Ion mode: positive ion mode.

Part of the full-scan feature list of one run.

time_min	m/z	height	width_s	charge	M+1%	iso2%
5.66	111.019	3.4e1	7	-	-	-
5.66	207.068	2.3e1	7	-	-	-
5.70	603.279	3.8e2	9	1	34	10
5.71	603.284	3.7e2	6	1	35	11
5.71	665.283	5.6e1	5	-	-	-
5.71	141.957	3.9e1	12	-	-	-
5.71	481.217	2.9e1	4	-	-	-
5.73	209.154	4.6e1	7	-	-	-
5.73	139.989	3.6e1	43	-	-	-
5.75	111.018	5.9e1	5	-	-	-
5.75	458.219	2.5e1	6	-	-	-
5.80	158.961	7.8e1	8	-	-	-
5.80	138.980	5.9e1	22	-	-	-
5.80	322.995	2.6e1	8	-	-	-
5.82	457.206	1.7e2	4	1	30	-
5.82	191.143	1.5e2	6	-	-	-
5.82	101.968	3.2e1	5	-	-	-
5.82	511.119	2.5e1	5	-	-	-
5.85	113.964	3.9e1	64	-	-	-
5.88	108.963	2.3e1	57	-	-	-
5.92	140.995	5.5e1	15	-	-	-
5.95	142.992	2.3e1	16	-	-	-
6.00	138.980	5.8e1	41	-	-	-
6.02	325.107	1.4e2	4	-	-	-
6.04	140.993	5.3e1	7	-	-	-
6.07	301.118	6.7e1	4	-	-	-
6.07	141.956	4.8e1	8	-	-	-
6.07	664.267	3.5e1	13	-	-	-
6.09	513.059	2.7e1	5	-	-	-
6.10	142.984	2.6e1	8	-	-	-
6.14	112.016	2.6e1	7	-	-	-
6.17	111.018	6.9e1	8	-	-	-
6.19	663.262	5.2e1	12	-	-	-
6.22	115.965	1.9e2	387	-	-	-
6.22	133.976	4.2e1	98	-	-	-
6.26	154.969	4.3e1	36	-	-	-
6.31	209.149	2.6e1	9	-	-	-
6.33	599.131	1.1e2	10	1	43	44
6.34	599.125	1.4e2	9	1	34	53
6.34	231.977	6.4e1	6	-	-	-
6.34	398.050	6.0e1	5	-	-	-
6.34	366.040	5.3e1	7	-	-	-
6.34	133.104	4.4e1	6	-	-	-
6.34	341.124	2.6e1	4	-	-	-
6.34	335.057	2.4e1	12	-	-	-
6.36	543.207	5.1e2	6	1	29	10
6.36	397.041	3.6e2	5	-	-	-
6.36	399.040	1.4e2	4	1	25	-
6.36	408.989	1.1e2	8	1	16	-
6.36	161.099	1.0e2	9	-	-	-
6.36	631.274	8.5e1	8	1	44	-
6.36	596.120	6.3e1	6	1	61	-
6.36	163.112	5.8e1	4	-	-	-
6.36	507.185	4.3e1	5	-	-	-
6.38	191.144	1.4e2	8	1	18	-
6.38	526.197	8.4e1	6	-	-	-
6.38	161.096	7.7e1	7	-	-	-
6.39	140.993	6.3e1	17	-	-	-
6.41	139.988	3.9e1	62	-	-	-
6.41	125.966	3.3e1	28	-	-	-
6.43	140.953	5.2e1	104	-	-	-
6.46	182.964	2.4e1	14	-	-	-
6.48	186.958	3.8e1	10	-	-	-
6.51	142.991	2.4e1	29	-	-	-
6.53	178.991	2.5e1	15	-	-	-
6.58	135.972	2.5e1	37	-	-	-
6.61	397.045	1.1e2	8	-	-	-
6.67	186.970	7.3e1	20	-	-	-
6.68	184.987	6.8e1	55	-	-	-
6.70	141.960	5.6e1	101	-	-	-
6.70	154.964	2.6e1	6	-	-	-
6.78	145.955	6.6e1	120	-	-	-
6.80	111.018	1.0e2	7	-	-	-
6.80	101.010	4.6e1	62	-	-	-
6.80	154.968	3.5e1	34	-	-	-
6.80	112.017	2.7e1	8	-	-	-
6.87	101.966	4.5e1	100	-	-	-
6.87	187.926	2.8e1	9	-	-	-
6.90	135.971	2.4e1	5	-	-	-
6.92	158.962	8.9e1	329	-	-	-
6.95	186.967	6.5e1	5	-	-	-
6.97	113.964	5.0e1	65	-	-	-
7.01	142.992	2.7e1	4	-	-	-
7.04	140.994	4.3e1	10	-	-	-
7.06	100.956	2.3e1	14	-	-	-
7.07	114.969	2.3e1	8	-	-	-
7.09	620.266	3.8e1	11	-	-	-
7.11	125.965	3.3e1	33	-	-	-
7.11	182.963	2.7e1	28	-	-	-
7.18	153.962	2.4e1	18	-	-	-
7.19	140.992	5.8e1	9	-	-	-
7.24	112.016	3.0e1	14	-	-	-
7.33	140.953	5.4e1	38	-	-	-
7.33	187.925	2.9e1	16	-	-	-
7.38	100.961	2.3e1	11	-	-	-
7.45	140.991	6.2e1	6	-	-	-
7.47	101.508	4.6e1	169	-	-	-
7.47	125.963	3.1e1	16	-	-	-
7.47	182.966	2.8e1	8	-	-	-
7.47	185.924	2.4e1	16	-	-	-
7.52	154.967	2.8e1	11	-	-	-
7.55	140.951	4.0e1	11	-	-	-
7.55	178.991	2.3e1	59	-	-	-
7.58	140.994	6.0e1	12	-	-	-
7.64	135.971	2.5e1	42	-	-	-
7.69	133.976	4.3e1	57	-	-	-
7.70	142.991	2.3e1	8	-	-	-
7.72	111.018	1.2e2	6	-	-	-
7.72	112.017	5.5e1	4	-	-	-
7.74	139.988	3.4e1	29	-	-	-
7.77	154.968	3.5e1	9	-	-	-
7.82	140.992	5.2e1	11	-	-	-
7.82	140.954	5.1e1	24	-	-	-
7.86	141.960	5.8e1	13	-	-	-
7.87	114.963	2.6e1	11	-	-	-
7.89	125.965	3.1e1	111	-	-	-
7.89	154.970	2.7e1	8	-	-	-
7.92	140.991	6.3e1	10	-	-	-
8.01	137.965	5.1e1	217	-	-	-
8.03	186.958	4.9e1	8	-	-	-
8.08	182.963	2.5e1	36	-	-	-
8.11	114.968	2.3e1	11	-	-	-
8.13	408.991	3.1e1	14	-	-	-
8.15	140.952	4.9e1	36	-	-	-
8.18	114.963	2.6e1	10	-	-	-
8.18	187.930	2.4e1	7	-	-	-
8.26	228.198	6.5e1	15	1	20	-
8.26	140.997	5.1e1	16	-	-	-
8.28	145.954	6.4e1	37	-	-	-
8.30	142.985	3.1e1	12	-	-	-
8.33	182.964	3.1e1	12	-	-	-
8.38	243.885	2.3e1	17	-	-	-
8.40	138.978	5.5e1	8	-	-	-
8.43	187.926	2.4e1	18	-	-	-
8.45	133.977	3.4e1	15	-	-	-
8.49	112.016	4.8e1	14	-	-	-
8.52	139.989	3.9e1	53	-	-	-
8.54	133.975	4.7e1	37	-	-	-
8.59	141.959	5.1e1	47	-	-	-
8.64	154.969	3.0e1	30	-	-	-
8.71	137.963	3.4e1	7	-	-	-
8.72	138.980	7.2e1	195	-	-	-
8.72	140.995	5.1e1	18	-	-	-
8.76	184.987	6.6e1	113	-	-	-
8.76	145.955	6.2e1	69	-	-	-
8.76	140.957	4.5e1	14	-	-	-
8.89	140.953	4.3e1	32	-	-	-
8.91	141.958	4.6e1	10	-	-	-
8.91	133.975	3.9e1	9	-	-	-
8.98	466.225	1.0e2	6	-	-	-
8.98	113.965	6.5e1	235	-	-	-
8.98	369.168	3.4e1	18	-	-	-
8.98	486.092	2.6e1	6	-	-	-
8.98	187.929	2.5e1	10	-	-	-
9.00	281.101	3.8e1	16	-	-	-
9.00	425.140	2.4e1	6	-	-	-
9.01	323.040	6.3e1	7	-	-	-
9.03	112.015	3.7e1	10	-	-	-
9.05	267.123	5.3e1	16	-	-	-
9.06	419.229	4.7e1	14	-	-	-
9.08	490.110	2.9e1	15	-	-	-
9.08	154.970	2.7e1	31	-	-	-
9.10	491.102	5.0e1	16	-	-	-
9.10	325.039	3.4e1	10	-	-	-
9.10	409.160	2.6e1	16	-	-	-
9.11	121.065	1.5e2	16	-	-	-
9.11	105.070	9.6e1	16	1	11	-
9.11	222.051	3.1e1	16	-	-	-
9.13	387.178	9.5e2	16	1	27	-
9.13	418.222	1.7e2	17	-	-	-
9.13	474.251	1.6e2	12	1	28	-
9.13	489.107	1.1e2	18	-	-	-
9.13	466.221	1.0e2	6	1	41	-
9.13	323.044	7.3e1	15	-	-	-
9.13	488.265	5.7e1	16	-	-	-
9.13	425.130	2.5e1	6	-	-	-
9.15	404.205	1.2e2	15	1	30	-
9.15	154.967	3.4e1	10	-	-	-
9.20	111.018	1.3e2	7	-	-	-
9.20	187.924	2.3e1	10	-	-	-
9.23	137.965	4.7e1	112	-	-	-
9.25	140.957	4.4e1	15	-	-	-
9.34	141.960	5.2e1	101	-	-	-
9.39	100.508	2.5e2	564	-	-	-
9.40	133.978	4.1e1	14	-	-	-
9.45	182.965	2.8e1	49	-	-	-
9.49	184.985	6.3e1	11	-	-	-
9.49	185.922	2.3e1	4	-	-	-
9.56	114.965	2.3e1	35	-	-	-
9.59	187.928	2.9e1	19	-	-	-
9.66	145.955	6.6e1	22	-	-	-
9.74	184.987	5.8e1	33	-	-	-
9.74	140.954	3.8e1	5	-	-	-
9.78	140.989	5.1e1	7	-	-	-
9.81	125.965	2.6e1	24	-	-	-
9.83	140.997	4.2e1	11	-	-	-
9.88	112.018	4.5e1	47	-	-	-
9.93	182.962	2.5e1	32	-	-	-
9.96	140.997	5.3e1	10	-	-	-
9.96	186.987	2.6e1	7	-	-	-
9.98	101.010	5.0e1	88	-	-	-
10.00	142.989	2.3e1	12	-	-	-
10.02	139.988	3.8e1	34	-	-	-
10.07	187.924	2.8e1	18	-	-	-
10.07	154.968	2.6e1	19	-	-	-
10.10	125.963	2.4e1	8	-	-	-
10.13	253.219	5.6e1	12	-	-	-
10.13	337.236	2.5e1	16	-	-	-
10.13	209.191	2.5e1	15	-	-	-
10.15	191.181	7.4e1	17	1	18	-
10.15	346.297	4.4e1	15	-	-	-
10.17	112.017	5.0e1	4	-	-	-
10.17	332.282	3.2e1	16	-	-	-
10.19	253.215	5.4e1	13	-	-	-
10.22	376.305	4.7e1	17	-	-	-
10.25	140.995	5.1e1	28	-	-	-
10.25	135.118	5.0e1	17	1	12	-
10.25	297.248	3.2e1	7	-	-	-
10.27	113.967	4.3e1	9	-	-	-
10.27	390.323	3.4e1	16	-	-	-
10.30	139.990	3.1e1	18	-	-	-
10.30	182.965	2.9e1	9	-	-	-
10.36	243.889	2.4e1	9	-	-	-
10.36	100.960	2.3e1	44	-	-	-
10.36	187.927	2.3e1	15	-	-	-
10.39	125.965	2.3e1	15	-	-	-
10.46	184.985	5.8e1	32	-	-	-
10.47	186.983	2.8e1	11	-	-	-
10.49	139.986	3.2e1	7	-	-	-
10.49	182.965	2.5e1	11	-	-	-
10.56	354.287	2.5e1	5	-	-	-
10.61	187.925	2.5e1	19	-	-	-
10.64	141.962	4.3e1	10	-	-	-
10.64	137.964	3.6e1	36	-	-	-
10.68	158.966	3.8e1	9	-	-	-
10.73	112.016	3.7e1	11	-	-	-
10.76	140.952	2.8e1	17	-	-	-
10.78	184.987	6.1e1	18	-	-	-
10.78	243.885	3.0e1	20	-	-	-
10.97	145.956	5.2e1	22	-	-	-
10.97	187.924	2.2e1	13	-	-	-
11.00	186.982	2.9e1	4	-	-	-
11.07	141.963	3.7e1	16	-	-	-
11.19	140.993	5.5e1	29	-	-	-
11.21	133.976	4.4e1	117	-	-	-
11.27	141.959	3.5e1	24	-	-	-
11.27	154.969	2.6e1	21	1	19	-
11.29	135.977	2.3e1	7	-	-	-
11.31	139.988	3.7e1	53	-	-	-
11.38	142.990	2.3e1	28	-	-	-
11.39	158.964	4.1e1	18	-	-	-
11.50	243.884	2.9e1	17	-	-	-
11.65	158.962	3.6e1	15	1	14	-
11.67	140.995	4.7e1	21	-	-	-
11.67	113.965	4.6e1	52	-	-	-
11.68	100.959	2.3e1	29	-	-	-
11.70	243.887	3.1e1	12	-	-	-
11.72	100.012	7.0e1	503	-	-	-
11.77	112.016	4.2e1	7	-	-	-
11.77	142.988	2.3e1	10	-	-	-
11.84	101.070	2.7e1	20	-	-	-
11.87	243.885	3.5e1	34	-	-	-
11.87	572.436	2.2e1	9	-	-	-
11.90	141.964	4.8e1	14	-	-	-
11.94	139.988	3.6e1	16	-	-	-
11.95	140.990	5.7e1	15	-	-	-
11.95	142.995	2.4e1	10	-	-	-
11.97	141.959	3.4e1	42	-	-	-
11.97	440.364	2.7e1	9	1	26	-
11.99	158.966	2.6e1	15	-	-	-
12.04	111.018	1.5e2	6	-	-	-
12.04	112.017	5.1e1	5	-	-	-
12.04	140.996	4.5e1	23	-	-	-
12.11	135.971	2.4e1	29	-	-	-
12.14	158.960	2.3e1	12	-	-	-
12.21	184.987	5.9e1	66	-	-	-
12.26	133.978	2.7e1	6	-	-	-
12.31	112.018	4.4e1	13	-	-	-
12.33	182.964	3.0e1	7	-	-	-
12.36	101.072	2.2e1	19	-	-	-
12.38	140.991	6.0e1	14	-	-	-
12.41	138.979	5.1e1	13	-	-	-
12.41	139.987	3.5e1	29	-	-	-
12.48	372.103	4.8e1	4	-	-	-
12.50	371.099	8.4e1	9	-	-	-
12.50	297.089	5.4e1	6	1	33	17
12.52	149.027	7.1e1	9	-	-	-
12.52	205.087	3.3e1	4	-	-	-
12.53	381.085	2.3e1	5	-	-	-
12.62	186.980	3.1e1	16	-	-	-
12.65	184.988	5.1e1	14	-	-	-
12.74	140.993	4.6e1	24	-	-	-
12.75	111.018	1.4e2	5	-	-	-
12.75	112.016	5.6e1	5	-	-	-
12.75	139.993	2.2e1	7	-	-	-
12.80	141.960	3.0e1	22	-	-	-
12.94	184.987	6.9e1	81	-	-	-
12.96	182.965	3.4e1	19	-	-	-
13.08	113.967	3.1e1	12	-	-	-
13.08	186.985	2.6e1	6	-	-	-
13.16	186.978	2.8e1	6	-	-	-
13.20	243.887	4.2e1	33	-	-	-
13.20	142.991	2.3e1	10	-	-	-
13.21	101.071	2.3e1	10	-	-	-
13.25	145.956	5.7e1	162	-	-	-
13.28	101.073	2.8e1	12	-	-	-
13.33	140.994	4.6e1	12	-	-	-
13.35	186.983	2.7e1	24	-	-	-
13.37	182.963	3.6e1	31	-	-	-
13.37	113.965	2.8e1	32	-	-	-
13.47	639.287	5.6e1	10	1	42	-
13.48	639.280	6.5e1	11	1	33	-
13.54	141.961	2.5e1	35	-	-	-
13.55	779.557	3.2e1	9	-	-	-
13.64	243.887	3.9e1	30	-	-	-
13.64	658.515	3.6e1	11	-	-	-
13.65	243.890	3.3e1	12	-	-	-
13.67	790.591	3.2e1	5	-	-	-
13.67	614.479	2.8e1	10	-	-	-
13.69	182.962	4.5e1	20	-	-	-
13.69	133.976	3.3e1	29	-	-	-
13.72	112.016	6.0e1	7	-	-	-
13.74	145.959	4.5e1	12	-	-	-
13.74	570.454	4.1e1	8	-	-	-
13.74	140.995	3.6e1	19	-	-	-
13.77	702.542	7.5e1	14	-	-	-
13.77	746.566	6.3e1	16	1	47	-
13.81	747.582	2.9e1	13	-	-	-
13.86	658.513	6.8e1	13	-	-	-
13.86	614.489	6.5e1	32	1	26	13
13.86	703.537	3.7e1	13	-	-	-
13.88	779.545	5.6e1	24	-	-	-
13.93	570.461	5.7e1	34	-	-	-
13.93	615.486	2.3e1	8	-	-	-
13.93	223.991	2.3e1	10	-	-	-
13.94	112.017	6.1e1	9	-	-	-
13.96	182.963	4.8e1	77	-	-	-
13.96	659.520	2.4e1	29	-	-	-
13.98	779.555	6.4e1	13	-	-	-
13.99	140.993	3.7e1	6	-	-	-
14.01	494.174	1.4e2	5	1	51	-
14.01	371.103	1.1e2	6	1	36	-
14.01	429.089	3.9e1	7	-	-	-
14.01	508.196	2.9e1	6	-	-	-
14.03	445.121	3.0e2	6	1	45	27
14.03	463.131	1.7e2	6	1	46	34
14.03	297.084	8.3e1	8	-	-	-
14.03	167.058	3.0e1	7	-	-	-
14.03	149.046	2.8e1	6	-	-	-
14.11	658.512	7.2e1	8	-	-	-
14.11	753.505	2.9e1	27	-	-	-
14.15	778.543	1.3e2	119	-	-	-
14.16	184.986	3.8e1	34	-	-	-
14.16	615.497	2.3e1	18	-	-	-
14.18	752.492	6.0e1	89	-	-	-
14.20	712.457	4.8e1	13	-	-	-
14.20	571.467	2.3e1	7	-	-	-
14.23	133.975	2.6e1	21	-	-	-
14.25	526.434	4.9e1	14	-	-	-
14.27	117.964	3.0e1	9	-	-	-
14.28	111.019	1.4e2	4	-	-	-
14.28	779.546	7.7e1	23	-	-	-
14.28	112.017	5.0e1	4	-	-	-
14.28	243.884	2.7e1	7	1	26	65
14.32	672.430	5.7e1	70	-	-	-
14.39	427.379	2.7e1	13	-	-	-
14.42	101.071	3.1e1	11	-	-	-
14.42	673.436	2.2e1	21	-	-	-
14.45	614.496	3.8e1	11	-	-	-
14.49	140.996	3.2e1	12	-	-	-
14.50	117.963	2.9e1	18	-	-	-
14.54	614.485	2.8e1	16	-	-	-
14.57	256.265	1.0e2	6	-	-	-
14.57	658.516	2.6e1	12	-	-	-
14.74	138.976	3.2e1	9	-	-	-
14.81	111.019	8.2e1	6	-	-	-
14.83	282.281	2.2e2	5	-	-	-
14.84	753.498	3.0e1	27	-	-	-
14.84	614.478	2.4e1	9	-	-	-
14.93	245.880	2.7e1	15	-	-	-
14.98	112.016	6.0e1	4	1	13	-
15.03	672.435	4.3e1	15	-	-	-
15.05	620.267	8.3e1	6	-	-	-
15.07	182.964	5.3e1	53	-	-	-
15.07	139.991	2.7e1	20	-	-	-
15.10	101.965	2.7e1	37	-	-	-
15.10	570.466	2.3e1	30	-	-	-
15.13	243.887	6.0e1	30	-	-	-
15.13	526.435	2.4e1	21	-	-	-
15.13	147.936	2.4e1	18	-	-	-
15.15	111.019	1.6e2	4	-	-	-
15.15	112.017	6.5e1	9	-	-	-
15.15	101.010	4.0e1	30	-	-	-
15.15	139.988	2.8e1	20	-	-	-
15.15	245.879	2.3e1	8	-	-	-
15.17	752.487	5.7e1	5	-	-	-
15.19	712.453	5.1e1	20	-	-	-
15.19	753.506	2.8e1	13	-	-	-
15.20	184.987	3.5e1	28	-	-	-
15.20	113.965	2.7e1	33	-	-	-
